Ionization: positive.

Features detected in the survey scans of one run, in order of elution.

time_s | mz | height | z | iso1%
602 | 415.216 | 1.1e2 | - | -
602 | 417.229 | 1.2e1 | - | -
602 | 415.222 | 1.1e2 | - | -
602 | 157.997 | 7.1e0 | - | -
603 | 460.281 | 4.2e1 | - | -
603 | 113.023 | 1.2e1 | - | -
604 | 184.988 | 2.3e1 | - | -
604 | 145.932 | 1.0e1 | - | -
604 | 101.509 | 6.1e0 | - | -
604 | 130.972 | 4.8e1 | - | -
604 | 101.062 | 1.4e1 | - | -
604 | 114.969 | 1.0e1 | - | -
605 | 141.968 | 7.0e1 | - | -
605 | 143.956 | 1.4e1 | - | -
606 | 115.970 | 3.0e1 | - | -
606 | 485.297 | 7.1e0 | - | -
606 | 494.231 | 5.1e0 | - | -
606 | 130.968 | 3.9e1 | - | -
606 | 437.199 | 3.8e1 | - | -
606 | 114.077 | 9.1e0 | - | -
607 | 110.520 | 7.1e0 | - | -
608 | 432.255 | 9.1e0 | - | -
609 | 111.519 | 1.9e1 | - | -
609 | 117.958 | 8.1e0 | - | -
609 | 100.012 | 7.1e0 | - | -
610 | 127.968 | 5.1e0 | - | -
610 | 101.067 | 8.4e0 | - | -
610 | 153.127 | 8.1e0 | - | -
610 | 449.271 | 7.1e0 | - | -
611 | 130.973 | 5.0e1 | - | -
611 | 172.001 | 1.0e1 | - | -
611 | 200.016 | 6.1e0 | - | -
611 | 128.957 | 5.0e1 | - | -
611 | 143.968 | 3.0e1 | - | -
611 | 1032.534 | 1.6e1 | - | -
611 | 171.151 | 4.1e0 | - | -
612 | 139.989 | 3.8e1 | - | -
612 | 115.972 | 2.3e1 | - | -
612 | 114.964 | 4.1e0 | - | -
613 | 487.234 | 3.0e0 | - | -
614 | 114.075 | 1.1e1 | - | -
614 | 346.303 | 9.3e1 | - | -
615 | 704.350 | 5.3e1 | - | -
615 | 515.321 | 4.8e1 | - | -
615 | 702.334 | 2.5e1 | - | -
615 | 143.973 | 2.5e1 | - | -
615 | 779.298 | 2.5e1 | - | -
615 | 111.522 | 1.9e1 | - | -
615 | 100.009 | 1.3e1 | - | -
615 | 261.223 | 9.3e1 | - | -
615 | 368.152 | 5.8e1 | - | -
615 | 366.155 | 5.7e1 | 2 | 53
615 | 698.364 | 8.1e0 | - | -
616 | 677.372 | 6.1e1 | - | -
616 | 141.969 | 5.9e1 | - | -
616 | 143.951 | 1.1e1 | - | -
617 | 677.384 | 6.5e1 | - | -
617 | 110.018 | 3.3e1 | - | -
617 | 145.956 | 1.8e1 | - | -
618 | 141.964 | 6.4e1 | - | -
618 | 130.969 | 4.4e1 | - | -
618 | 360.306 | 1.7e1 | - | -
618 | 575.260 | 1.4e1 | - | -
618 | 126.973 | 8.6e0 | - | -
619 | 729.303 | 6.1e0 | - | -
619 | 368.155 | 5.7e1 | - | -
619 | 114.968 | 8.1e0 | - | -
620 | 112.517 | 1.3e1 | - | -
621 | 498.322 | 5.9e1 | - | -
621 | 100.510 | 2.6e1 | - | -
622 | 477.293 | 5.9e1 | - | -
622 | 241.889 | 1.6e1 | - | -
622 | 114.071 | 1.1e1 | - | -
622 | 100.017 | 6.1e0 | - | -
622 | 113.012 | 1.7e1 | - | -
623 | 182.983 | 2.2e1 | - | -
623 | 141.009 | 1.6e1 | - | -
623 | 1375.712 | 1.1e1 | - | -
623 | 702.310 | 1.1e1 | - | -
623 | 354.279 | 1.0e2 | - | -
623 | 366.155 | 5.4e1 | - | -
623 | 139.991 | 4.2e1 | - | -
623 | 112.522 | 1.1e1 | - | -
624 | 677.384 | 4.3e1 | - | -
624 | 112.964 | 1.2e1 | - | -
624 | 830.298 | 7.1e0 | - | -
624 | 471.235 | 4.1e0 | - | -
625 | 367.147 | 8.6e1 | - | -
625 | 111.983 | 2.7e1 | - | -
625 | 111.524 | 2.5e1 | - | -
625 | 243.212 | 2.4e1 | - | -
625 | 213.160 | 3.3e1 | - | -
625 | 186.981 | 2.7e1 | - | -
625 | 169.984 | 1.8e1 | - | -
625 | 101.076 | 1.6e1 | - | -
625 | 269.174 | 1.2e1 | - | -
625 | 781.316 | 9.1e0 | - | -
626 | 181.128 | 4.0e1 | - | -
626 | 704.310 | 2.9e1 | - | -
626 | 100.510 | 2.9e1 | - | -
626 | 661.384 | 2.0e1 | - | -
626 | 140.997 | 1.6e1 | - | -
626 | 113.016 | 1.6e1 | - | -
626 | 156.981 | 1.1e1 | - | -
626 | 708.433 | 7.4e0 | - | -
626 | 262.230 | 1.9e1 | - | -
626 | 568.248 | 1.6e1 | - | -
627 | 571.241 | 2.6e1 | - | -
627 | 367.633 | 1.7e1 | - | -
627 | 540.312 | 2.9e1 | - | -
628 | 141.967 | 6.0e1 | - | -
628 | 139.996 | 3.7e1 | - | -
628 | 115.971 | 2.5e1 | - | -
628 | 112.519 | 1.4e1 | - | -
628 | 110.521 | 8.1e0 | - | -
628 | 112.983 | 7.3e0 | - | -
630 | 186.968 | 4.5e1 | - | -
630 | 114.072 | 7.1e0 | - | -
630 | 243.217 | 2.8e1 | - | -
630 | 286.145 | 1.9e1 | - | -
630 | 309.226 | 1.7e1 | - | -
630 | 415.206 | 1.2e1 | - | -
631 | 112.017 | 8.0e1 | - | -
631 | 446.236 | 7.1e0 | - | -
631 | 358.162 | 1.4e1 | - | -
632 | 140.992 | 1.5e1 | - | -
632 | 144.991 | 1.0e1 | - | -
632 | 392.629 | 8.1e0 | - | -
632 | 659.384 | 6.7e1 | - | -
632 | 293.219 | 1.1e1 | - | -
633 | 701.374 | 9.7e1 | - | -
633 | 705.854 | 5.7e1 | - | -
633 | 707.854 | 9.1e0 | - | -
633 | 184.985 | 2.5e1 | - | -
633 | 570.249 | 1.0e1 | - | -
634 | 113.967 | 6.4e1 | - | -
634 | 569.254 | 2.4e1 | - | -
634 | 731.785 | 1.1e1 | - | -
635 | 141.967 | 6.4e1 | - | -
635 | 110.020 | 3.7e1 | - | -
635 | 633.288 | 2.1e1 | - | -
635 | 1153.664 | 1.8e1 | - | -
636 | 139.992 | 3.3e1 | - | -
636 | 279.239 | 1.7e1 | - | -
636 | 140.990 | 1.6e1 | - | -
637 | 128.957 | 4.7e1 | - | -
637 | 355.270 | 2.1e1 | - | -
637 | 158.012 | 9.9e0 | - | -
637 | 135.110 | 4.1e0 | - | -
637 | 696.420 | 4.8e1 | - | -
637 | 540.312 | 4.1e1 | - | -
637 | 677.379 | 3.2e1 | - | -
638 | 497.325 | 5.2e1 | - | -
638 | 114.074 | 8.6e0 | - | -
639 | 477.279 | 7.7e1 | - | -
639 | 492.283 | 4.2e1 | - | -
639 | 568.230 | 1.5e1 | - | -
639 | 369.149 | 1.1e1 | - | -
639 | 726.255 | 8.1e0 | - | -
639 | 705.336 | 5.1e1 | - | -
639 | 767.273 | 9.1e0 | - | -
640 | 617.271 | 3.2e1 | - | -
640 | 169.985 | 1.5e1 | - | -
640 | 480.288 | 7.1e0 | - | -
640 | 115.969 | 3.1e1 | - | -
640 | 728.309 | 2.0e1 | - | -
640 | 114.078 | 1.1e1 | - | -
641 | 130.970 | 4.6e1 | - | -
641 | 412.228 | 1.1e1 | - | -
641 | 113.019 | 1.7e1 | - | -
641 | 229.148 | 1.1e1 | - | -
642 | 335.267 | 1.1e2 | - | -
642 | 117.961 | 1.2e1 | - | -
642 | 139.991 | 4.2e1 | - | -
642 | 833.214 | 1.1e1 | - | -
643 | 141.005 | 1.7e1 | - | -
643 | 704.826 | 1.7e1 | - | -
644 | 648.199 | 1.1e1 | - | -
644 | 186.968 | 4.2e1 | - | -
644 | 146.979 | 5.1e0 | - | -
645 | 101.072 | 1.2e1 | - | -
645 | 111.522 | 2.9e1 | - | -
645 | 182.979 | 2.8e1 | - | -
645 | 112.961 | 1.2e1 | - | -
646 | 104.109 | 5.7e0 | - | -
647 | 159.971 | 1.4e1 | - | -
647 | 366.364 | 1.3e1 | - | -
647 | 129.969 | 5.1e0 | - | -
647 | 158.964 | 1.0e2 | - | -
648 | 649.216 | 6.1e0 | - | -
649 | 110.019 | 4.5e1 | - | -
649 | 241.887 | 2.3e1 | - | -
649 | 113.014 | 1.9e1 | - | -
649 | 169.979 | 1.8e1 | - | -
649 | 100.016 | 1.1e1 | - | -
650 | 699.388 | 1.7e1 | - | -
650 | 139.032 | 7.1e0 | - | -
650 | 354.269 | 4.1e0 | - | -
651 | 100.508 | 3.8e1 | - | -
651 | 494.340 | 1.3e1 | - | -
